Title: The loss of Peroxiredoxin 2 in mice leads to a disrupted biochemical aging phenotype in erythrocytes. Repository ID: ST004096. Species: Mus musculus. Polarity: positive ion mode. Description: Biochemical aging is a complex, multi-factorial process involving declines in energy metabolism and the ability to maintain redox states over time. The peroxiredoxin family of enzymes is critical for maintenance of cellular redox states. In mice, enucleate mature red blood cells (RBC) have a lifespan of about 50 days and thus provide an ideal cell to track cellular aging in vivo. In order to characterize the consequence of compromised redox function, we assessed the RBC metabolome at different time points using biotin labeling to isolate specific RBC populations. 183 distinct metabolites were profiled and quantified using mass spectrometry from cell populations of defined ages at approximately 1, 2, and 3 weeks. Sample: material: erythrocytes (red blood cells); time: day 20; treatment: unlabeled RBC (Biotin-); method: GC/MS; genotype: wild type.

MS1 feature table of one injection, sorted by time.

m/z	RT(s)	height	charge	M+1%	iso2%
135.3	1051	7.9e4	-	-	-
280.0	1051	9.6e4	-	-	-
210.1	1051	9.1e4	-	-	-
176.6	1051	6.8e4	-	-	-
203.5	1051	6.9e4	-	-	-
220.8	1052	7.0e4	-	-	-
190.2	1052	1.1e5	-	-	-
189.2	1052	7.3e4	-	-	-
239.1	1052	6.6e4	-	-	-
55.2	1052	6.4e4	-	-	-
205.6	1052	1.5e5	-	-	-
119.1	1052	1.2e5	-	-	-
162.9	1052	7.2e4	-	-	-
340.2	1052	8.5e4	-	-	-
131.8	1053	6.3e4	-	-	-
401.1	1053	7.4e4	-	-	-
328.0	1054	8.4e4	-	-	-
55.1	1054	7.9e4	-	-	-
179.1	1054	6.5e4	-	-	-
72.1	1054	1.1e5	-	-	-
203.1	1054	7.1e4	-	-	-
194.5	1054	6.2e4	-	-	-
313.2	1054	6.1e4	-	-	-
131.1	1054	6.9e4	-	-	-
135.1	1055	1.2e5	-	-	-
326.4	1055	8.7e4	-	-	-
57.1	1055	6.7e4	-	-	-
295.1	1055	6.6e4	-	-	-
356.1	1055	1.1e5	-	-	-
149.1	1055	9.9e4	-	-	-
325.3	1055	8.9e4	-	-	-
163.1	1055	6.3e4	-	-	-
280.5	1056	2.4e5	-	-	-
205.6	1056	1.8e5	-	-	-
192.1	1056	1.4e5	-	-	-
251.0	1056	1.0e5	-	-	-
204.2	1056	7.9e4	-	-	-
132.7	1056	1.3e5	-	-	-
146.3	1056	9.6e4	-	-	-
96.9	1056	7.4e4	-	-	-
95.1	1056	7.3e4	-	-	-
85.2	1056	6.5e4	-	-	-
72.3	1057	1.7e5	-	-	-
280.2	1057	1.2e5	-	-	-
269.1	1057	7.6e4	-	-	-
324.7	1057	7.8e4	-	-	-
415.4	1057	9.2e4	-	-	-
59.1	1057	8.0e4	-	-	-
131.0	1057	7.8e4	-	-	-
343.3	1057	7.2e4	-	-	-
96.2	1058	1.6e5	-	-	-
354.1	1058	7.8e4	-	-	-
95.4	1058	7.8e4	-	-	-
264.8	1058	7.1e4	-	-	-
266.6	1058	9.6e4	-	-	-
401.1	1058	7.4e4	-	-	-
190.2	1058	7.2e4	-	-	-
430.0	1059	1.0e5	-	-	-
267.6	1059	7.3e4	-	-	-
339.1	1059	6.2e4	-	-	-
340.1	1059	7.2e4	-	-	-
145.1	1059	7.1e4	-	-	-
429.1	1059	1.9e5	-	-	-
279.4	1059	7.1e4	-	-	-
190.7	1059	1.7e5	-	-	-
194.2	1059	9.4e4	-	-	-
253.1	1060	1.1e5	-	-	-
220.4	1060	7.6e4	-	-	-
415.1	1060	1.2e5	1	39	-
340.4	1060	1.2e5	-	-	-
223.2	1060	8.9e4	-	-	-
96.9	1061	6.2e4	-	-	-
489.1	1061	7.2e4	-	-	-
117.1	1061	7.3e4	-	-	-
431.2	1061	6.1e4	-	-	-
192.2	1061	1.7e5	-	-	-
131.0	1061	8.6e4	-	-	-
71.9	1061	7.9e4	-	-	-
132.7	1062	1.6e5	-	-	-
251.0	1062	7.9e4	-	-	-
268.1	1062	8.1e4	-	-	-
195.1	1062	8.0e4	-	-	-
133.4	1062	8.4e4	-	-	-
76.2	1062	6.3e4	-	-	-
326.0	1062	9.9e4	-	-	-
125.3	1062	6.5e4	-	-	-
249.1	1063	9.1e4	-	-	-
205.0	1063	1.9e5	-	-	-
197.2	1063	8.0e4	-	-	-
77.1	1063	6.9e4	-	-	-
163.1	1063	6.7e4	-	-	-
103.1	1063	6.4e4	-	-	-
283.2	1064	2.0e5	-	-	-
280.4	1064	2.0e5	-	-	-
95.6	1064	1.1e5	-	-	-
355.2	1064	1.9e5	1	39	-
203.2	1064	7.9e4	-	-	-
279.3	1064	7.5e4	-	-	-
269.0	1064	6.2e4	-	-	-
57.1	1064	6.2e4	-	-	-
205.7	1065	1.7e5	-	-	-
117.3	1065	6.3e4	-	-	-
343.1	1065	1.2e5	1	22	11
179.1	1065	8.6e4	-	-	-
131.0	1065	8.4e4	-	-	-
189.6	1065	6.2e4	-	-	-
96.1	1066	2.1e5	-	-	-
132.0	1066	7.0e4	-	-	-
205.0	1066	1.8e5	-	-	-
338.9	1066	7.3e4	-	-	-
192.6	1066	9.9e4	-	-	-
329.1	1066	9.3e4	-	-	-
55.2	1066	8.9e4	-	-	-
135.3	1066	7.0e4	-	-	-
266.2	1067	9.1e4	-	-	-
190.1	1067	7.8e4	-	-	-
177.0	1067	1.1e5	-	-	-
326.1	1067	1.1e5	-	-	-
146.1	1067	8.8e4	-	-	-
133.9	1067	7.1e4	-	-	-
194.2	1067	7.3e4	-	-	-
328.0	1068	7.6e4	-	-	-
327.3	1068	1.1e5	-	-	-
284.2	1068	6.1e4	-	-	-
340.5	1068	1.4e5	-	-	-
119.0	1068	1.0e5	-	-	-
268.0	1068	7.8e4	-	-	-
280.0	1068	7.7e4	-	-	-
356.2	1068	6.2e4	-	-	-
97.3	1068	6.2e4	-	-	-
148.1	1069	1.6e5	-	-	-
131.0	1069	6.7e4	-	-	-
146.3	1069	1.2e5	-	-	-
72.5	1070	2.7e5	-	-	-
428.6	1070	8.2e4	-	-	-
163.1	1070	7.6e4	-	-	-
95.8	1070	1.2e5	-	-	-
195.4	1070	8.2e4	-	-	-
399.1	1070	6.1e4	-	-	-
279.3	1070	6.0e4	-	-	-
197.1	1071	6.8e4	-	-	-
203.8	1071	8.1e4	-	-	-
165.2	1071	6.9e4	-	-	-
210.1	1071	6.7e4	-	-	-
220.6	1071	8.4e4	-	-	-
205.4	1072	1.7e5	-	-	-
78.3	1072	7.4e4	-	-	-
268.1	1072	6.1e4	-	-	-
72.2	1072	1.9e5	-	-	-
132.7	1073	1.2e5	-	-	-
249.0	1073	9.8e4	-	-	-
135.2	1073	9.4e4	-	-	-
89.0	1074	6.7e4	-	-	-
145.0	1074	6.4e4	-	-	-
179.1	1074	6.0e4	-	-	-
204.9	1074	1.3e5	-	-	-
415.0	1074	1.0e5	-	-	-
340.3	1074	1.3e5	-	-	-
279.7	1074	8.5e4	-	-	-
295.1	1074	8.5e4	-	-	-
430.1	1075	1.2e5	-	-	-
312.9	1075	7.4e4	-	-	-
119.1	1075	8.6e4	-	-	-
325.8	1075	8.2e4	-	-	-
285.1	1075	6.2e4	-	-	-
71.5	1075	7.3e4	-	-	-
280.4	1075	1.7e5	-	-	-
190.6	1075	1.5e5	-	-	-
326.2	1076	8.9e4	-	-	-
197.2	1076	7.5e4	-	-	-
146.0	1076	6.2e4	-	-	-
367.5	1077	8.5e4	-	-	-
415.0	1077	1.2e5	1	34	-
135.3	1077	9.4e4	-	-	-
253.0	1077	7.4e4	-	-	-
357.1	1077	6.9e4	-	-	-
146.4	1077	1.1e5	-	-	-
117.1	1077	8.5e4	-	-	-
268.0	1077	6.6e4	-	-	-
188.6	1077	6.5e4	-	-	-
131.3	1077	6.3e4	-	-	-
134.7	1078	9.3e4	-	-	-
197.2	1078	9.2e4	1	24	-
190.7	1078	1.1e5	-	-	-
223.1	1078	6.5e4	-	-	-
280.0	1078	9.8e4	-	-	-
431.2	1078	7.6e4	1	43	-
339.6	1078	7.1e4	-	-	-
96.8	1078	6.4e4	-	-	-
284.1	1079	6.3e4	-	-	-
146.1	1079	7.3e4	-	-	-
401.0	1079	8.1e4	-	-	-
266.5	1079	8.5e4	-	-	-
383.0	1079	6.2e4	-	-	-
280.3	1080	1.6e5	-	-	-
249.4	1080	1.1e5	-	-	-
95.1	1080	6.4e4	-	-	-
148.1	1080	1.4e5	-	-	-
253.3	1081	6.4e4	-	-	-
145.2	1081	7.3e4	-	-	-
